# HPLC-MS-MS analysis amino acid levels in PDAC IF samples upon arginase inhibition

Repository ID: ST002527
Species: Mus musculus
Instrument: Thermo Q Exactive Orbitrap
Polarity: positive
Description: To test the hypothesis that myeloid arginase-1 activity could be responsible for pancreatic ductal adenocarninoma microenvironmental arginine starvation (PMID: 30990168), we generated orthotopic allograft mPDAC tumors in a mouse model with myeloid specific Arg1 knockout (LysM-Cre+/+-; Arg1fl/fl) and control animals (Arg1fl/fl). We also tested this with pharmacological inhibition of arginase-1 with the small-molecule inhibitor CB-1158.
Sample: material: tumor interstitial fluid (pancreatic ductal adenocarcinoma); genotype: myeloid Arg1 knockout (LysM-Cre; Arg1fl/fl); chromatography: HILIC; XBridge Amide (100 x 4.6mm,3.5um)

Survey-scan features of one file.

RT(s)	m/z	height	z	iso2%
215	482.404	2.8e5	1	-
215	479.276	2.1e5	-	-
215	398.263	1.7e5	-	-
215	132.081	1.1e5	-	-
215	429.227	9.5e4	-	-
217	331.284	4.8e5	1	-
217	299.258	4.7e5	1	-
217	299.149	4.5e5	1	-
217	424.363	1.8e5	-	-
217	406.271	1.3e5	-	-
217	117.070	1.1e5	-	-
217	484.365	8.9e4	-	-
217	381.315	8.7e4	-	-
217	409.234	8.5e4	-	-
217	129.054	7.7e4	-	-
217	104.052	6.6e4	-	-
218	295.117	6.7e5	1	-
218	370.331	4.6e5	1	-
218	400.378	2.8e5	-	-
218	268.124	2.6e5	-	-
218	108.058	2.4e5	-	-
218	103.802	2.4e5	-	-
218	489.318	2.3e5	-	-
218	468.389	2.2e5	-	-
218	265.252	1.9e5	-	-
218	113.290	1.7e5	-	-
218	474.415	1.6e5	-	-
218	262.201	1.4e5	-	-
218	396.331	1.4e5	-	-
218	165.076	1.4e5	-	-
218	426.368	1.4e5	-	-
218	253.252	1.3e5	-	-
218	279.122	1.2e5	-	-
218	445.292	1.2e5	-	-
218	388.305	1.0e5	-	-
218	476.322	9.5e4	-	-
218	487.360	8.1e4	-	-
218	352.306	7.6e4	-	-
218	115.054	7.2e4	-	-
218	97.579	7.0e4	-	-
218	108.309	6.8e4	-	-
218	374.326	6.7e4	-	-
218	442.360	6.1e4	-	-
220	397.200	6.8e5	-	-
220	397.293	6.5e5	1	-
220	413.267	6.5e5	1	17
220	383.219	5.0e5	1	-
220	372.347	5.0e5	1	-
220	327.252	4.1e5	1	-
220	119.082	2.8e5	-	-
220	133.065	2.6e5	-	-
220	384.772	2.5e5	2	-
220	419.372	2.2e5	-	-
220	353.268	1.8e5	-	-
220	300.289	1.6e5	-	-
220	176.107	1.4e5	-	-
220	448.363	1.4e5	-	-
220	369.169	1.4e5	-	-
220	460.399	1.2e5	-	-
220	480.278	1.2e5	-	-
220	172.115	1.2e5	-	-
220	147.065	1.1e5	-	-
220	230.175	1.1e5	-	-
220	443.334	1.1e5	-	-
220	277.107	9.5e4	-	-
220	127.039	8.0e4	-	-
220	429.191	7.9e4	-	-
220	330.336	6.8e4	-	-
220	118.315	6.7e4	-	-
220	69.032	5.7e4	-	-
221	436.399	6.0e5	1	-
221	267.123	5.6e5	-	-
221	295.013	3.8e5	-	-
221	256.227	3.4e5	-	-
221	367.245	3.3e5	-	-
221	339.289	2.8e5	1	-
221	118.065	2.0e5	-	-
221	254.109	1.7e5	-	-
221	279.039	1.6e5	-	-
221	298.136	1.4e5	-	-
221	313.273	1.3e5	-	-
221	440.358	1.3e5	-	-
221	107.085	1.1e5	-	-
221	331.130	1.0e5	-	-
221	426.323	9.7e4	-	-
221	428.384	8.5e4	-	-
221	417.260	8.4e4	-	-
221	308.221	7.9e4	-	-
222	434.383	7.0e5	1	-
222	429.297	5.4e5	1	-
222	443.276	4.3e5	1	-
222	427.302	3.6e5	1	-
222	257.057	3.2e5	-	-
222	121.065	3.0e5	-	-
222	67.042	3.0e5	-	-
222	432.367	2.7e5	-	-
222	450.201	2.3e5	-	-
222	455.313	2.2e5	-	-
222	441.354	2.1e5	-	-
222	405.320	2.0e5	-	-
